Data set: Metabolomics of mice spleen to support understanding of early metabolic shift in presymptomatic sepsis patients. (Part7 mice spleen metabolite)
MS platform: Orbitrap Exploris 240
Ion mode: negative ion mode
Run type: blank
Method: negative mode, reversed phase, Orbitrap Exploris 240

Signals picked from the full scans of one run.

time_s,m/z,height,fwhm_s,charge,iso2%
761,344.864,3.6e4,7,-,-
761,398.887,3.4e4,21,-,-
761,275.879,2.7e4,6,-,-
762,496.790,4.6e4,181,-,-
762,518.831,4.5e4,16,-,-
762,385.163,3.7e4,11,-,-
762,141.936,3.7e4,30,-,-
762,308.864,3.6e4,16,-,-
762,86.947,3.5e4,4,-,-
762,535.807,3.5e4,7,-,-
762,191.946,3.3e4,22,-,-
762,343.893,2.9e4,13,-,-
762,333.864,2.9e4,5,-,-
762,131.935,2.7e4,6,-,-
763,462.878,7.0e4,27,-,-
763,660.824,5.4e4,76,-,-
763,417.849,3.9e4,45,-,-
763,320.834,3.1e4,7,-,-
763,437.814,2.8e4,5,-,-
763,116.907,2.4e4,3,-,-
763,602.765,2.4e4,16,-,-
763,477.778,2.1e4,7,-,-
763,541.824,4.0e4,11,-,-
763,186.853,3.3e4,5,-,-
763,660.709,3.1e4,5,-,-
763,189.940,2.8e4,8,-,-
763,230.905,2.3e4,6,-,-
764,250.884,3.9e4,33,-,-
764,463.891,3.9e4,24,-,-
765,517.779,3.4e4,29,-,-
765,292.883,2.9e4,7,-,-
765,679.705,2.8e4,12,-,-
765,606.734,2.3e4,3,-,-
765,216.870,4.2e4,160,-,-
765,519.778,3.4e4,14,-,-
765,262.858,3.3e4,18,-,-
766,414.851,3.2e4,5,-,-
766,579.813,2.9e4,6,-,-
766,214.879,2.9e4,9,-,-
766,134.988,2.4e4,7,-,-
767,225.799,5.1e4,5,-,-
767,142.929,5.0e4,57,-,-
767,235.827,3.6e4,5,-,-
767,176.875,3.6e4,15,-,-
767,102.957,3.3e4,10,-,-
767,157.863,2.6e4,9,-,-
767,297.864,2.6e4,6,-,-
767,418.846,2.5e4,7,-,-
767,451.808,4.4e4,49,-,-
767,544.819,4.1e4,34,-,-
767,294.880,3.5e4,10,-,-
767,641.777,3.3e4,7,-,-
767,778.712,3.2e4,5,-,-
767,561.866,2.9e4,18,-,-
768,102.933,8.0e4,4,-,-
768,89.941,4.0e4,93,-,-
768,624.707,3.9e4,14,-,-
768,474.781,3.8e4,40,-,-
768,147.942,3.3e4,25,-,-
768,678.796,3.2e4,8,-,-
768,318.891,3.1e4,7,-,-
768,522.777,3.0e4,6,-,-
768,527.807,2.7e4,5,-,-
768,187.873,2.7e4,6,-,-
769,212.921,6.6e4,61,-,-
769,480.811,5.2e4,133,-,-
769,488.808,3.1e4,9,-,-
769,100.953,3.0e4,4,-,-
769,582.881,2.8e4,5,-,-
769,385.163,2.6e4,5,-,-
769,270.971,4.3e4,91,-,-
769,187.097,3.1e4,10,-,-
769,180.919,2.7e4,6,-,-
770,340.203,4.1e4,20,-,-
770,228.897,3.3e4,5,-,-
770,248.922,3.3e4,9,-,-
770,143.914,2.9e4,9,-,-
770,206.855,2.4e4,3,-,-
771,266.896,4.1e4,20,-,-
771,526.809,3.4e4,14,-,-
771,147.935,3.3e4,29,-,-
771,130.940,2.8e4,9,-,-
771,236.920,2.6e4,7,-,-
771,158.893,2.4e4,4,-,-
772,738.767,5.5e4,37,-,-
772,230.905,3.5e4,6,-,-
772,494.816,3.1e4,6,-,-
772,535.806,2.9e4,6,-,-
772,156.895,2.6e4,7,-,-
772,232.840,2.3e4,7,-,-
772,464.803,3.9e4,10,-,-
772,187.889,3.7e4,39,-,-
772,186.114,3.3e4,7,-,-
773,102.934,8.8e4,7,-,-
773,778.711,4.1e4,11,-,-
773,244.884,3.9e4,5,-,-
773,672.780,3.9e4,66,-,-
773,367.877,3.9e4,11,-,-
773,455.787,3.4e4,9,-,-
773,481.793,2.7e4,9,-,-
